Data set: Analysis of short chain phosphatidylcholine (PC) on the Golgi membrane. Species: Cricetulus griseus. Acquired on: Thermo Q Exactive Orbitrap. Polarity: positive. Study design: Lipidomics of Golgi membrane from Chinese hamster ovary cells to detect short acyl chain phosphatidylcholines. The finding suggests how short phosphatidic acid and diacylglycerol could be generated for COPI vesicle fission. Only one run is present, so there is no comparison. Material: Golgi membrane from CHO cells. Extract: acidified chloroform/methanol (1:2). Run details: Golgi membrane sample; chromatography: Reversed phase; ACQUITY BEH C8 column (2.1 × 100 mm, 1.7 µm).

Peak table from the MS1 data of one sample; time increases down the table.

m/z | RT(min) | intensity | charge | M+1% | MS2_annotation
809.653 | 18.27 | 1.1e7 | 1 | 50 |
782.605 | 18.27 | 6.1e6 | 1 | 27 | C45H85NO7P+
812.615 | 18.32 | 6.4e7 | 1 | 55 | PC 38:3, C46H86NO8P [M+H]+
794.568 | 18.32 | 1.4e7 | 1 | 50 | C45H80NO8P [M+H]+
746.605 | 18.34 | 1.1e9 | 1 | 45 |
744.590 | 18.34 | 6.3e8 | 1 | 48 |
768.553 | 18.34 | 4.6e7 | 1 | 57 |
818.606 | 18.34 | 1.9e7 | 1 | 53 |
738.544 | 18.34 | 1.1e7 | 1 | 51 | PC O-34:5, C42H76NO7P [M+H]+
714.544 | 18.34 | 8.9e6 | 1 | 55 | C40H76NO7P [M+H]+
800.616 | 18.37 | 4.8e7 | 1 | 51 | C45H87NO8P+
523.472 | 18.37 | 1.4e7 | 1 | 34 |
676.528 | 18.39 | 2.7e7 | 1 | 40 |
480.308 | 18.39 | 1.4e7 | 1 | 26 | LPE 18:1, C23H46NO7P [M+H]+
285.242 | 18.39 | 5.3e6 | 1 | 21 | C17H33O3+
770.605 | 18.41 | 2.3e8 | 1 | 51 |
762.600 | 18.41 | 1.7e8 | 1 | 49 |
797.653 | 18.44 | 1.0e7 | 1 | 46 | C46H90N2O6P+
732.555 | 18.44 | 6.5e6 | 1 | 54 |
983.875 | 18.44 | 6.5e6 | 1 | 58 |
629.457 | 18.44 | 6.4e6 | 1 | 64 |
772.620 | 18.46 | 2.5e8 | 1 | 46 |
549.487 | 18.46 | 3.4e7 | 1 | 45 |
820.621 | 18.46 | 2.5e7 | 1 | 50 | PC O-40:6, C48H86NO7P [M+H]+
584.525 | 18.46 | 2.4e7 | 1 | 40 | DG 32:1, C35H66O5 [M+NH4]+
707.406 | 18.46 | 1.9e7 | 1 | 38 |
702.543 | 18.49 | 6.6e8 | 1 | 44 |
732.590 | 18.49 | 4.1e7 | 1 | 44 |
776.558 | 18.49 | 4.0e7 | 1 | 52 | C45H79NO7P+
462.297 | 18.49 | 1.4e7 | 1 | 24 |
770.570 | 18.49 | 7.0e6 | 1 | 69 | C43H80NO8P [M+H]+
758.570 | 18.49 | 5.8e6 | 1 | 32 |
734.606 | 18.51 | 9.4e7 | 1 | 50 | PC O-33:0, C41H84NO7P [M+H]+
561.524 | 18.51 | 2.4e7 | 1 | 39 |
822.634 | 18.51 | 1.9e7 | 1 | 51 |
838.631 | 18.51 | 1.7e7 | 1 | 48 |
311.258 | 18.51 | 1.2e7 | 1 | 25 |
364.260 | 18.51 | 9.4e6 | 1 | 26 |
788.616 | 18.53 | 1.6e9 | 1 | 49 |
759.638 | 18.53 | 1.7e8 | 1 | 43 | SM 38:1;O2, C43H87N2O6P [M+H]+
796.619 | 18.53 | 4.9e7 | 1 | 49 |
610.540 | 18.53 | 3.6e7 | 1 | 42 |
758.605 | 18.53 | 2.9e7 | 1 | 35 |
339.289 | 18.53 | 2.2e7 | 1 | 26 |
633.581 | 18.53 | 8.0e6 | 1 | 33 | C41H77O4+
390.276 | 18.53 | 5.3e6 | 1 | 20 |
728.559 | 18.56 | 2.9e8 | 1 | 45 |
575.503 | 18.56 | 2.3e7 | 1 | 43 |
587.539 | 18.56 | 1.1e7 | 1 | 39 |
785.653 | 18.58 | 2.7e8 | 1 | 52 |
814.631 | 18.58 | 2.3e8 | 1 | 52 |
548.540 | 18.58 | 4.0e7 | 1 | 40 | Cer 36:1;O2, C36H71NO3 [M+H-H2O]+
761.623 | 18.58 | 1.1e7 | 1 | 24 |
566.550 | 18.58 | 9.1e6 | 1 | 39 | Cer 36:1;O2, C36H71NO3 [M+H]+
778.575 | 18.60 | 3.6e7 | 1 | 55 |
818.589 | 18.60 | 1.0e7 | - | - | C44H84NO10P [M+H]+
777.619 | 18.60 | 7.2e6 | 1 | 27 |
752.559 | 18.63 | 1.0e8 | 1 | 50 |
760.618 | 18.65 | 1.7e7 | - | - |
537.524 | 18.65 | 9.9e6 | 1 | 38 |
555.534 | 18.65 | 6.0e6 | 1 | 33 | C35H71O4+
811.668 | 18.68 | 3.5e8 | 1 | 53 |
746.570 | 18.68 | 1.7e8 | 1 | 49 |
605.550 | 18.68 | 1.6e7 | 1 | 44 | C39H74O5 [M+H-H2O]+
776.615 | 18.68 | 1.6e7 | - | - | PC 35:0, C43H86NO8P [M+H]+
636.556 | 18.68 | 1.5e7 | 1 | 45 | DG 36:3, C39H70O5 [M+NH4]+
844.606 | 18.68 | 1.3e7 | 1 | 44 | PS 40:2, C46H86NO10P [M+H]+
563.503 | 18.68 | 6.7e6 | 1 | 47 |
601.519 | 18.68 | 6.7e6 | 1 | 43 |
784.621 | 18.68 | 6.1e6 | - | - | C45H87NO7P+
598.540 | 18.68 | 5.9e6 | 1 | 42 | DG 33:1, C36H68O5 [M+NH4]+
819.593 | 18.68 | 5.5e6 | 1 | 17 |
716.558 | 18.70 | 2.9e7 | 1 | 47 |
772.585 | 18.70 | 2.7e7 | 1 | 48 |
802.632 | 18.70 | 2.1e7 | 1 | 54 | PC 37:1, C45H88NO8P [M+H]+
697.365 | 18.72 | 8.9e8 | 1 | 34 |
565.566 | 18.72 | 7.4e6 | 1 | 43 |
756.634 | 18.72 | 7.2e6 | 1 | 42 | HexCer 38:1;O2, C44H85NO8 [M+H]+
748.621 | 18.75 | 1.2e8 | 1 | 44 |
782.650 | 18.75 | 1.5e7 | 1 | 47 | HexCer 40:2;O2, C46H87NO8 [M+H]+
702.320 | 18.75 | 8.2e6 | 1 | 38 |
718.294 | 18.75 | 7.7e6 | 1 | 36 |
840.647 | 18.75 | 7.5e6 | 1 | 45 |
738.624 | 18.75 | 6.7e6 | 1 | 42 |
764.639 | 18.77 | 1.5e7 | 1 | 52 |
610.184 | 18.79 | 1.0e9 | 1 | 58 |
799.669 | 18.79 | 1.9e8 | 1 | 54 | SM 41:2;O2, C46H91N2O6P [M+H]+
754.572 | 18.79 | 2.1e7 | 1 | 44 |
355.069 | 18.79 | 2.0e7 | 1 | 27 |
772.621 | 18.82 | 1.5e8 | 1 | 44 |
551.503 | 18.82 | 7.8e7 | 1 | 40 |
773.654 | 18.82 | 4.0e7 | - | - | C44H90N2O6P+
586.541 | 18.82 | 3.5e7 | 1 | 45 | DG 32:0, C35H68O5 [M+NH4]+
385.273 | 18.82 | 1.2e7 | 1 | 26 | C25H37O3+
831.694 | 18.82 | 9.8e6 | 1 | 36 |
846.638 | 18.82 | 8.8e6 | 1 | 49 | PC O-42:7, C50H88NO7P [M+H]+
285.242 | 18.82 | 7.9e6 | 1 | 21 | MG 14:0, C17H34O4 [M+H-H2O]+
509.493 | 18.82 | 7.1e6 | 1 | 37 |
663.454 | 18.84 | 4.5e8 | 1 | 46 |
774.635 | 18.84 | 1.7e8 | 1 | 51 | PC O-36:1, C44H88NO7P [M+H]+
798.637 | 18.84 | 2.3e7 | - | - | PC O-38:3, C46H88NO7P [M+H]+
808.666 | 18.84 | 1.7e7 | 1 | 56 |
708.511 | 18.84 | 1.7e7 | 1 | 50 |
790.656 | 18.84 | 1.1e7 | 1 | 61 |
742.574 | 18.84 | 9.6e6 | 1 | 50 | PC O-34:3, C42H80NO7P [M+H]+
607.392 | 18.84 | 7.8e6 | 1 | 48 |
680.480 | 18.84 | 7.6e6 | 1 | 39 |
721.402 | 18.84 | 5.6e6 | 1 | 36 |
313.273 | 18.87 | 8.1e7 | 1 | 23 | C19H37O3+
704.559 | 18.87 | 2.1e7 | 1 | 39 |
848.652 | 18.87 | 2.0e7 | 1 | 49 |
617.511 | 18.87 | 1.2e7 | 1 | 39 |
535.508 | 18.87 | 1.1e7 | 1 | 35 |
706.573 | 18.87 | 6.5e6 | 1 | 41 |
577.519 | 18.89 | 1.5e8 | 1 | 43 |
612.556 | 18.89 | 1.4e8 | 1 | 44 |
595.530 | 18.89 | 1.3e7 | 1 | 48 |
780.591 | 18.89 | 7.9e6 | 1 | 50 |
762.635 | 18.89 | 6.2e6 | 1 | 52 | PC O-35:0, C43H88NO7P [M+H]+
816.647 | 18.91 | 3.1e7 | 1 | 53 | PC 38:1, C46H90NO8P [M+H]+
735.437 | 18.91 | 2.1e7 | 1 | 36 |
361.273 | 18.91 | 1.4e7 | 1 | 27 |
311.258 | 18.91 | 1.3e7 | 1 | 19 |
387.289 | 18.91 | 8.1e6 | 1 | 29 | C25H39O3+
730.574 | 18.94 | 2.0e8 | 1 | 46 |
339.289 | 18.94 | 8.1e7 | 1 | 23 |
800.650 | 18.94 | 1.4e7 | 1 | 47 |
850.666 | 18.94 | 1.3e7 | 1 | 52 | PC O-42:5, C50H92NO7P [M+H]+
589.555 | 18.94 | 6.8e6 | 1 | 34 |
796.667 | 18.94 | 5.8e6 | 1 | 42 | HexCer 41:2;O2, C47H89NO8 [M+H]+
778.656 | 18.94 | 5.3e6 | 1 | 63 |
638.572 | 18.96 | 9.2e7 | 1 | 43 | DG 36:2, C39H72O5 [M+NH4]+
603.534 | 18.96 | 6.6e7 | 1 | 44 |
835.665 | 18.96 | 1.1e7 | 1 | 56 | C47H93N2O6P [M+Na]+
621.545 | 18.96 | 9.4e6 | 1 | 44 |
813.684 | 18.98 | 1.4e9 | 1 | 53 |
662.572 | 18.98 | 1.4e7 | 1 | 41 |
824.651 | 18.98 | 7.1e6 | 1 | 45 | PC O-40:4, C48H90NO7P [M+H]+
787.669 | 19.01 | 5.1e8 | 1 | 50 |
972.734 | 19.03 | 1.5e7 | 1 | 71 |
954.724 | 19.03 | 7.1e6 | 1 | 49 |
756.590 | 19.06 | 3.1e7 | 1 | 49 |
842.662 | 19.06 | 9.3e6 | 1 | 51 | PC 40:2, C48H92NO8P [M+H]+
946.719 | 19.06 | 8.0e6 | 1 | 62 |
613.461 | 19.08 | 1.0e8 | 1 | 46 |
576.571 | 19.08 | 1.6e7 | 1 | 40 |
620.598 | 19.08 | 1.4e7 | 1 | 42 | Cer 40:2;O2, C40H77NO3 [M+H]+
846.621 | 19.08 | 1.1e7 | 1 | 51 | PS 40:1, C46H88NO10P [M+H]+
774.601 | 19.08 | 7.4e6 | 1 | 45 |
771.638 | 19.08 | 6.6e6 | 1 | 43 |
594.582 | 19.08 | 5.5e6 | 1 | 38 |
602.587 | 19.10 | 3.3e7 | 1 | 47 | Cer 40:2;O2, C40H77NO3 [M+H-H2O]+
800.616 | 19.10 | 9.2e6 | 1 | 50 | C45H87NO8P+
839.700 | 19.10 | 8.2e6 | 1 | 66 | SM 44:3;O2, C49H95N2O6P [M+H]+
591.534 | 19.10 | 7.8e6 | 1 | 35 | C38H72O5 [M+H-H2O]+
626.571 | 19.10 | 5.6e6 | 1 | 45 |
810.682 | 19.13 | 9.2e7 | 1 | 53 | HexCer 42:2;O2, C48H91NO8 [M+H]+
792.671 | 19.13 | 8.9e7 | 1 | 51 |
630.618 | 19.13 | 2.6e7 | 1 | 46 | Cer 42:2;O2, C42H81NO3 [M+H-H2O]+
832.662 | 19.13 | 1.3e7 | 1 | 50 |
648.629 | 19.13 | 9.7e6 | 1 | 51 | Cer 42:2;O2, C42H81NO3 [M+H]+
264.268 | 19.13 | 7.7e6 | 1 | 16 |
664.588 | 19.13 | 6.6e6 | 1 | 48 |
628.603 | 19.15 | 3.2e7 | 1 | 48 |
646.613 | 19.15 | 1.5e7 | 1 | 52 | Cer 42:3;O2, C42H79NO3 [M+H]+
632.503 | 19.15 | 7.2e6 | 1 | 36 |
725.397 | 19.17 | 7.6e8 | 1 | 36 |
784.666 | 19.17 | 4.6e7 | 1 | 54 | HexCer 40:1;O2, C46H89NO8 [M+H]+
766.655 | 19.17 | 4.4e7 | 1 | 53 |
604.603 | 19.17 | 1.3e7 | 1 | 39 |
730.351 | 19.17 | 1.1e7 | 1 | 33 |
776.652 | 19.17 | 7.7e6 | 1 | 40 | PC O-36:0, C44H90NO7P [M+H]+
827.700 | 19.20 | 1.9e7 | 1 | 54 |
746.326 | 19.20 | 6.9e6 | 1 | 38 |
806.647 | 19.20 | 6.5e6 | 1 | 49 |
313.273 | 19.22 | 7.6e7 | 1 | 21 | C19H37O3+
537.524 | 19.22 | 5.9e7 | 1 | 39 |
555.535 | 19.22 | 2.5e7 | 1 | 42 | C35H71O4+
614.572 | 19.22 | 1.7e7 | 1 | 47 |
801.684 | 19.25 | 1.3e8 | 1 | 45 |
579.535 | 19.25 | 4.8e7 | 1 | 41 |
240.268 | 19.25 | 8.2e6 | 1 | 14 | C16H34N+
563.540 | 19.27 | 4.9e7 | 1 | 43 |
581.550 | 19.27 | 3.1e7 | 1 | 42 |
616.602 | 19.27 | 2.7e7 | 1 | 48 | Cer 41:2;O2, C41H79NO3 [M+H-H2O]+
634.614 | 19.27 | 1.3e7 | 1 | 50 | Cer 41:2;O2, C41H79NO3 [M+H]+
339.289 | 19.29 | 9.0e7 | 1 | 23 |
605.550 | 19.29 | 8.1e7 | 1 | 42 |
640.587 | 19.29 | 8.0e7 | 1 | 47 | DG 36:1, C39H74O5 [M+NH4]+
341.305 | 19.29 | 3.6e7 | 1 | 24 |
758.606 | 19.29 | 1.5e7 | 1 | 51 |
645.543 | 19.29 | 1.0e7 | 1 | 44 |
846.673 | 19.29 | 1.0e7 | 1 | 60 |
590.587 | 19.29 | 7.8e6 | 1 | 42 | Cer 39:1;O2, C39H77NO3 [M+H-H2O]+
623.560 | 19.29 | 6.9e6 | 1 | 41 |
803.670 | 19.29 | 5.7e6 | - | - |
598.575 | 19.29 | 5.5e6 | 1 | 46 |
876.684 | 19.29 | 5.4e6 | 1 | 58 | PC O-44:6, C52H94NO7P [M+H]+
684.203 | 19.32 | 2.1e9 | 1 | 65 |
763.468 | 19.32 | 2.4e7 | 1 | 39 |
